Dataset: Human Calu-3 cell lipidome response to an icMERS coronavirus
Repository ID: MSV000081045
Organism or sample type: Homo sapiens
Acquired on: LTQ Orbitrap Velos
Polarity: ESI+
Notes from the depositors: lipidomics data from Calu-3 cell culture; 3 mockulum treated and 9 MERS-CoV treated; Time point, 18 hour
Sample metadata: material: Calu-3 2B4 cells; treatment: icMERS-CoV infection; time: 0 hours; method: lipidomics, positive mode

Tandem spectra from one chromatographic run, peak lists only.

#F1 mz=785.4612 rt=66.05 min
strong (>30%): 184.117 391.453 392.415 409.494 725.704 741.766 767.843 768.577
medium (5-30%): 210.252 334.386 342.014 343.037 393.465 410.307 411.489 446.496 447.507 448.463 483.363 503.326 545.656 580.578 601.528 602.647 621.719 683.985 687.777 700.802 724.170 725.093 726.722 727.906 742.756 748.612 752.674 767.073

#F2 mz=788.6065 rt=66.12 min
strong (>30%): 183.999 647.697
medium (5-30%): 393.348 603.639 770.782
weak (<5%): 392.308 394.321 448.393 449.406 450.406 648.427 769.900

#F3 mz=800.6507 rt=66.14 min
strong (>30%): 183.985
medium (5-30%): 364.287 378.301 392.318 406.359 659.692 740.682 741.681 782.771
weak (<5%): 395.460 409.379 420.339 423.446 434.453 462.375 474.514 488.425 504.463 560.537 739.706 757.617 781.841

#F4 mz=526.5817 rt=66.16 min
strong (>30%): 507.856
medium (5-30%): 508.909

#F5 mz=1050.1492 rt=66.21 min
strong (>30%): 524.577 525.580 526.583
weak (<5%): 268.300 296.331 297.335 527.586

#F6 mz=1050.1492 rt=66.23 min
strong (>30%): 524.764 525.633 526.553

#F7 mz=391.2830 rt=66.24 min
strong (>30%): 113.061 148.940 279.115
medium (5-30%): 71.028 166.970 260.972 294.278 373.321
weak (<5%): 374.347

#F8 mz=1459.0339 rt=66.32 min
strong (>30%): 601.571 849.496 857.439 858.464 865.598 867.620 869.927 872.621 875.607 883.531 884.658 897.487 1354.240 1440.242 1441.429
medium (5-30%): 589.667 602.703 689.733 759.851 851.799 852.799 876.661 879.690 885.404 904.592 905.502 909.491 933.921 1298.118 1321.339 1346.610 1371.161 1385.493 1399.160 1401.207 1410.603

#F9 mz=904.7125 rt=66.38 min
strong (>30%): 184.009 763.892
medium (5-30%): 551.588 592.604 629.718 822.796 844.848 845.739 846.902 860.808 869.971 886.017 886.911 887.795
weak (<5%): 309.318 427.134 451.489 555.471 566.515 577.747 578.692 580.542 581.718 603.727 604.620 605.651 620.305 621.693 628.810 631.945 719.782 819.768 841.887 843.844 853.859 861.867

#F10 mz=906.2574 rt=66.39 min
strong (>30%): 149.045 184.073 221.084 225.043 281.051 299.062 341.017 355.070 359.028 429.088
medium (5-30%): 147.065 185.077 207.032 239.095 266.999 285.009 326.965 344.976 400.984 415.037 475.003
weak (<5%): 125.000 167.055 209.012 295.103 324.987 418.994 460.948 489.056

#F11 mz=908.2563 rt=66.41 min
strong (>30%): 149.045 221.084 225.042 281.051 299.061 341.017 342.018 343.015 355.069 356.070 357.068 359.028 361.025
medium (5-30%): 147.065 184.073 207.032 222.084 223.080 227.039 239.095 266.999 282.052 283.047 285.009 286.011 300.061 301.059 360.029 400.984 401.983 402.984 415.035 417.031 429.088 430.088 431.086

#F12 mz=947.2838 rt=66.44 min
strong (>30%): 886.697 928.968 930.070
medium (5-30%): 386.163 524.688 552.629 577.654 591.318 593.859 606.573 640.903 645.542 662.493 666.135 671.807 691.685 701.854 750.137 762.895 782.574 818.635 822.795 851.798 864.874 866.957 871.161 874.002 883.886 887.873 888.880 911.545 912.183 912.882 915.221 930.905 938.669

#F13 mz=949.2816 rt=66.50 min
strong (>30%): 865.013 866.884 868.113 889.629 931.008 931.860 932.784
medium (5-30%): 283.255 395.420 502.572 509.496 579.852 587.713 597.680 648.984 667.674 668.603 688.540 697.664 758.002 766.400 767.902 771.019 783.976 797.865 817.651 823.963 832.859 837.984 838.834 863.722 878.861 888.790 891.764 914.004 946.858

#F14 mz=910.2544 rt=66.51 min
strong (>30%): 355.123 357.064 429.191 430.100 431.118 432.074 433.128
medium (5-30%): 266.973 268.964 281.019 282.034 283.130 341.011 342.039 343.040 344.045 356.113 358.087 359.128 505.221 618.570 650.736 824.747 850.650 874.584 875.689 891.744 892.750 893.452
weak (<5%): 285.054 579.319 580.225 649.576 655.106 856.731 859.000

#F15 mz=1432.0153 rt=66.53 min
strong (>30%): 462.918 575.597 576.528 605.533 825.716 840.112 854.655 857.702 901.522 1194.636 1272.034 1331.130 1371.675 1386.320 1387.378 1413.796 1414.429
medium (5-30%): 580.275 581.434 739.697 826.680 827.564 838.326 881.602 908.802 990.998 1090.412 1146.140 1158.994 1193.809 1279.066 1315.156 1370.475 1372.304 1383.475 1385.390

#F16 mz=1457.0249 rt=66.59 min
strong (>30%): 576.591 605.679 851.516 852.633 853.632 877.511 878.516 879.596 880.584 881.653
medium (5-30%): 575.638 577.516 578.651 579.679 601.581 602.535 603.582 604.664 606.592 608.237 834.058 848.904 850.301 854.566 855.544 865.469 875.672 876.630 1337.932 1396.145 1438.371 1439.406
weak (<5%): 802.982 835.615 1020.091 1346.157

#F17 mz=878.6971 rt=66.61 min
strong (>30%): 183.978
medium (5-30%): 604.612 737.737 818.595 819.676 860.699
weak (<5%): 274.947 592.500 603.747 695.689 835.641

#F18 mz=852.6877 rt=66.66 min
strong (>30%): 183.987 711.741 793.797 809.708
medium (5-30%): 577.663 578.631 604.765 605.724 792.747 834.929
weak (<5%): 484.405 551.648 553.609 566.646 653.757 669.769 689.671 729.822 834.134 835.843

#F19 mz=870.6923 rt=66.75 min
strong (>30%): 184.005
medium (5-30%): 685.739 729.881 811.746 852.950
weak (<5%): 546.484 810.801 813.004 851.895 853.810

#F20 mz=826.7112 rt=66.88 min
strong (>30%): 184.073 551.503
medium (5-30%): 111.044 441.319 553.445
weak (<5%): 95.085 101.059 129.054 146.982 185.081 222.013 239.237 767.581

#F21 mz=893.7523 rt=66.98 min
strong (>30%): 184.073
medium (5-30%): 146.981 185.077 524.575 688.628 710.612
weak (<5%): 96.030 119.118 125.000 133.928 309.179 514.103 598.626 709.593

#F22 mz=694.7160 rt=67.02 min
strong (>30%): 636.734 676.637 677.609
medium (5-30%): 311.330 327.227 631.578 632.592 634.695 641.733 660.765 663.496
weak (<5%): 185.079 225.177 267.298 295.115 323.392 328.328 341.374 352.404 355.346 369.344 382.405 393.460 396.382 397.426 470.296 519.488 548.469 579.371 594.767 617.607 618.640 637.658 658.833 678.490 686.630

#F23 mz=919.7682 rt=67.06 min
strong (>30%): 184.073
medium (5-30%): 185.077 550.590 639.140 832.596
weak (<5%): 93.856 102.905 119.151 124.998 146.982 158.981 204.042 224.273 224.963 322.838 431.289 485.462 493.372 669.901 680.561 736.629 767.079 771.763 811.644 869.536 869.654 896.371

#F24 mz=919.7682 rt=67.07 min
strong (>30%): 550.716 837.903 859.617 860.784 900.963 901.864 902.825
medium (5-30%): 391.362 549.560 577.653 603.600 616.384 619.637 620.570 637.534 639.275 640.281 648.659 663.692 665.684 733.811 734.612 735.817 736.588 776.782 788.871 791.868 832.796 841.990 856.899 861.800 873.415 880.602 884.284 890.607 910.860

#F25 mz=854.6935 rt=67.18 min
strong (>30%): 184.004
medium (5-30%): 555.554 577.720 578.623 579.615 580.583 581.623 794.781 795.729 836.964 837.786
weak (<5%): 553.619 554.552 655.748 713.790 811.738 835.748

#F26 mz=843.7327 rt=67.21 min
strong (>30%): 184.003
medium (5-30%): 825.856
weak (<5%): 184.899 702.748 719.758 783.851 825.193

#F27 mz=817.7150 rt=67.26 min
strong (>30%): 183.999
medium (5-30%): 184.968 676.774 693.805 799.850

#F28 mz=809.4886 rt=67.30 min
strong (>30%): 417.447 435.423
medium (5-30%): 340.000 791.758 792.484
weak (<5%): 749.467 750.632 790.434

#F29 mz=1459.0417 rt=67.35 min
strong (>30%): 578.845 603.938 604.826 605.838 852.863 853.731 854.620 855.593 875.696 877.753 879.731 880.661 881.882 882.600 883.496 963.740 1315.413 1356.212 1399.422 1423.642 1440.328 1441.509
medium (5-30%): 577.719 598.419 606.665 833.921 865.056 865.738 869.752 935.814 948.288 1202.964 1262.040 1360.456 1376.818 1394.263

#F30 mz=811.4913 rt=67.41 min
strong (>30%): 417.432 435.468 436.480 437.530
medium (5-30%): 340.063 341.029 342.110 418.499 419.487 536.705 751.723 752.663 793.889 794.610
weak (<5%): 184.045 208.097 263.237 321.340 349.334 538.558 568.021 627.664 630.786 631.754 683.651 767.754 791.874

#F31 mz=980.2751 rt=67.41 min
strong (>30%): 149.045 221.084 225.043 281.051 299.061 341.017 355.070 359.028 415.036
medium (5-30%): 147.066 167.056 207.032 239.095 266.999 285.010 295.103 326.966 344.976 400.985 429.089 475.004
weak (<5%): 209.010 324.986 418.994 460.950 489.055

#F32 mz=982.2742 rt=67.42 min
strong (>30%): 149.045 221.084 225.043 281.051 299.061 341.017 355.069 356.069 357.066 359.028
medium (5-30%): 147.066 150.043 167.056 207.033 222.085 223.079 226.042 227.038 239.095 266.999 282.051 283.049 285.010 300.061 301.060 326.966 342.017 343.017 344.976 360.029 361.025 415.036 416.042 417.033 429.085 477.004

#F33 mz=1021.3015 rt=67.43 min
strong (>30%): 437.284 962.392 963.536 987.248 1003.967 1005.159
medium (5-30%): 397.444 434.333 453.984 496.706 511.528 563.029 584.515 612.570 613.661 614.634 652.984 659.642 660.970 661.707 681.667 754.594 780.420 782.564 803.721 839.834 870.672 872.650 876.721 880.866 888.846 910.717 944.755 961.102 979.030 991.688

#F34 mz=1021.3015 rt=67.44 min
strong (>30%): 390.180 613.657 658.656 659.664 660.744 961.462 962.539 1002.963 1004.040
medium (5-30%): 291.128 388.012 409.237 414.371 438.357 461.334 496.548 497.778 524.742 525.617 561.782 585.627 602.709 611.774 612.712 614.656 630.662 641.685 692.742 714.810 764.838 808.984 829.668 1002.197 1004.923 1007.654 1013.325

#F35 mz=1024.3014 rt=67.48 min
strong (>30%): 964.752 965.546 1006.141 1007.191 1015.632
medium (5-30%): 279.275 405.401 426.230 442.383 461.505 504.503 530.426 578.845 583.637 608.676 613.246 671.797 732.752 743.831 782.727 791.351 814.763 835.842 858.483 865.186 876.081 876.835 877.811 882.844 883.832 938.765 953.209 962.068 966.793 968.257 1008.048

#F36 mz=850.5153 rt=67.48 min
strong (>30%): 146.982 184.073 791.592
medium (5-30%): 645.616 667.600
weak (<5%): 97.101 111.117 185.077 274.967

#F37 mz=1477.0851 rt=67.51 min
strong (>30%): 601.708 875.572 876.549
medium (5-30%): 602.565 603.684 855.653 856.646 873.549 874.753 877.634 878.622 881.768 882.614 899.700 900.671 902.611
weak (<5%): 575.665 576.677 577.627 578.620 604.655 850.708 854.636 858.604 871.594 883.875 898.911 901.605 1194.926 1459.444

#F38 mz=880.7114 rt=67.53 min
strong (>30%): 184.007 821.812
medium (5-30%): 605.749 739.834 837.781 863.022
weak (<5%): 184.964 537.192 538.686 579.662 581.615 592.673 603.689 604.777 606.748 607.613 697.747 798.746 820.906 822.768 861.981 864.018

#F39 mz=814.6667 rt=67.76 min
strong (>30%): 183.953 675.678
medium (5-30%): 184.989 477.376 478.440 757.699 798.790
weak (<5%): 392.403 393.394 476.534 631.689 799.759

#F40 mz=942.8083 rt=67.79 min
strong (>30%): 184.073
medium (5-30%): 96.999 97.107 127.156 127.907 131.880 139.084 146.981 182.161 185.076 210.767 226.972 313.989 335.218 351.780 374.922 594.495 596.529 601.115 657.501 705.296 754.043 759.627 816.719 907.930
